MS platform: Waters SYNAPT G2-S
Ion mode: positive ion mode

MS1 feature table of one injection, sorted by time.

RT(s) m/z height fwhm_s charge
413 551.548 1.8e3 4 -
413 428.271 1.7e3 4 -
413 709.109 1.5e3 6 -
413 199.191 9.3e2 15 -
414 112.950 1.1e4 156 -
414 167.921 4.7e3 146 -
414 666.632 2.2e3 10 -
414 803.176 2.1e3 6 -
414 178.129 2.0e3 70 -
414 661.868 1.7e3 4 -
414 308.178 9.1e2 19 -
415 777.156 8.2e3 8 -
415 777.357 7.8e3 6 -
415 777.558 7.2e3 6 -
415 799.971 6.9e3 8 -
415 666.799 5.1e3 8 3
415 803.374 5.1e3 6 -
415 825.967 4.1e3 5 -
415 776.956 3.3e3 10 -
415 676.305 3.2e3 7 3
415 695.320 2.8e3 4 3
415 799.767 2.6e3 5 -
415 599.439 2.3e3 4 -
415 669.471 2.2e3 6 -
415 357.348 2.2e3 43 -
415 246.250 2.0e3 29 -
415 674.475 1.3e3 6 -
416 679.809 1.0e4 8 -
416 814.779 9.9e3 7 1
416 803.573 9.2e3 6 1
416 669.803 7.8e3 6 3
416 647.788 7.7e3 8 3
416 679.141 7.0e3 11 1
416 788.349 5.9e3 7 -
416 647.624 5.7e3 5 3
416 777.758 4.9e3 7 -
416 669.637 4.6e3 13 3
416 698.488 4.2e3 5 3
416 1018.742 3.8e3 5 -
416 825.768 3.6e3 5 -
416 838.195 3.4e3 5 -
416 837.794 3.3e3 6 -
416 777.955 3.1e3 4 -
416 1018.488 3.0e3 8 -
416 796.768 2.9e3 8 -
416 688.300 2.9e3 4 3
416 613.008 2.8e3 16 -
416 826.167 2.6e3 4 -
416 718.716 2.4e3 6 -
416 834.593 2.4e3 15 -
416 715.350 2.3e3 25 -
416 695.487 2.2e3 5 3
416 676.804 2.1e3 10 -
416 1019.242 2.0e3 4 -
416 811.374 2.0e3 6 -
416 613.152 2.0e3 8 -
416 709.707 1.9e3 6 -
416 612.723 1.7e3 8 -
416 809.377 1.7e3 9 -
416 353.313 1.6e3 76 -
416 668.769 1.5e3 4 -
416 663.966 1.5e3 9 3
416 685.632 1.3e3 4 -
416 107.079 9.8e2 10 -
418 975.460 9.8e3 6 1
418 791.945 9.8e3 6 -
418 804.172 9.3e3 7 -
418 631.780 8.8e3 4 -
418 631.613 7.7e3 6 3
418 666.967 6.7e3 8 3
418 792.146 6.7e3 7 -
418 659.778 6.6e3 7 3
418 788.551 6.6e3 8 -
418 757.546 6.6e3 6 1
418 758.347 6.1e3 6 -
418 659.610 5.9e3 7 3
418 676.469 5.2e3 5 -
418 791.144 5.2e3 7 -
418 714.851 4.8e3 9 3
418 657.115 4.3e3 7 3
418 788.752 4.3e3 7 -
418 788.148 4.1e3 7 -
418 632.114 3.9e3 6 -
418 811.576 3.5e3 10 -
418 837.995 3.4e3 7 -
418 714.683 3.4e3 12 2
418 788.952 3.3e3 5 -
418 838.395 3.2e3 4 -
418 656.948 3.1e3 8 3
418 701.308 3.1e3 7 -
418 701.107 3.0e3 6 -
418 989.194 3.0e3 6 2
418 718.518 3.0e3 7 -
418 698.320 2.9e3 5 3
418 631.445 2.9e3 6 -
418 802.333 2.9e3 6 -
418 988.945 2.8e3 6 -
418 800.774 2.7e3 11 -
418 857.628 2.6e3 13 -
418 718.319 2.6e3 6 -
418 809.175 2.2e3 7 -
418 981.210 2.2e3 4 -
418 802.532 2.1e3 7 -
418 814.562 2.0e3 5 -
418 796.567 1.8e3 18 -
418 658.295 1.7e3 6 -
418 498.889 1.6e3 4 -
418 685.801 1.6e3 5 -
418 980.967 1.4e3 9 2
418 811.168 1.3e3 4 -
418 1004.230 1.3e3 4 2
418 660.614 1.3e3 6 -
418 768.528 1.2e3 7 -
418 191.188 1.1e3 14 -
418 312.206 9.2e2 10 -
419 800.170 7.4e3 9 -
419 790.162 7.3e3 6 -
419 804.370 6.5e3 6 -
419 789.960 6.3e3 7 -
419 379.335 6.0e3 53 -
419 800.371 5.8e3 9 -
419 789.762 5.0e3 5 -
419 790.362 4.6e3 6 -
419 658.626 4.3e3 6 -
419 800.766 3.9e3 13 -
419 658.793 3.4e3 7 -
419 790.563 3.2e3 8 -
419 811.775 3.1e3 10 -
419 811.979 3.1e3 7 -
419 800.973 3.0e3 9 -
419 825.568 3.0e3 7 -
419 793.164 2.9e3 5 -
419 659.444 2.7e3 6 -
419 718.917 2.5e3 4 -
419 653.460 2.5e3 13 -
419 1004.478 2.1e3 4 -
419 732.731 1.9e3 4 -
419 664.129 1.8e3 9 -
419 658.961 1.8e3 7 -
419 802.734 1.5e3 5 -
419 655.459 1.4e3 5 -
419 985.706 1.4e3 6 -
419 826.366 1.3e3 5 -
420 800.570 6.7e3 6 -
420 245.247 6.6e3 130 -
420 658.463 6.6e3 8 -
420 822.346 6.5e3 5 -
420 647.800 3.3e3 22 -
420 667.468 3.3e3 10 -
420 724.562 2.7e3 5 -
420 812.175 2.2e3 9 -
420 792.962 2.0e3 8 -
420 787.561 1.7e3 15 -
420 787.942 1.2e3 10 -
420 259.175 1.1e3 14 -
420 732.136 1.0e3 7 -
421 335.208 1.0e4 93 -
421 658.266 9.2e3 5 -
421 657.664 8.3e3 6 1
421 683.885 8.0e3 6 -
421 683.683 6.0e3 6 -
421 683.482 4.4e3 6 -
421 684.083 4.1e3 6 -
421 822.092 3.8e3 6 2
421 821.843 3.2e3 5 1
421 340.335 1.5e3 27 -
421 767.550 1.4e3 8 -
421 818.579 1.3e3 7 -
422 503.393 8.8e3 6 1
422 541.359 4.6e3 6 -
422 820.980 3.4e3 5 -
422 567.469 2.8e3 5 -
422 678.967 1.9e3 8 -
422 648.135 1.5e3 11 -
423 715.015 4.8e3 14 -
423 137.962 2.3e3 130 -
423 753.230 2.3e3 5 3
423 767.714 1.9e3 5 -
423 753.063 1.6e3 7 3
424 263.262 1.1e4 141 1
424 786.360 5.7e3 8 -
424 319.232 4.7e3 82 1
424 786.158 4.0e3 5 1
424 786.961 3.2e3 8 -
424 858.028 2.5e3 14 -
424 857.827 2.0e3 13 -
424 821.183 1.9e3 7 -
424 706.950 1.7e3 4 -
424 672.971 1.6e3 7 -
424 411.279 1.0e3 8 -
424 100.924 1.0e3 9 -
425 786.560 6.0e3 10 -
425 786.760 5.3e3 9 -
425 714.843 3.0e3 6 3
425 823.937 1.9e3 5 -
425 820.579 1.8e3 13 -
425 589.282 1.6e3 5 -
425 767.885 1.5e3 7 -
425 763.550 1.5e3 6 -
425 798.077 1.4e3 8 -
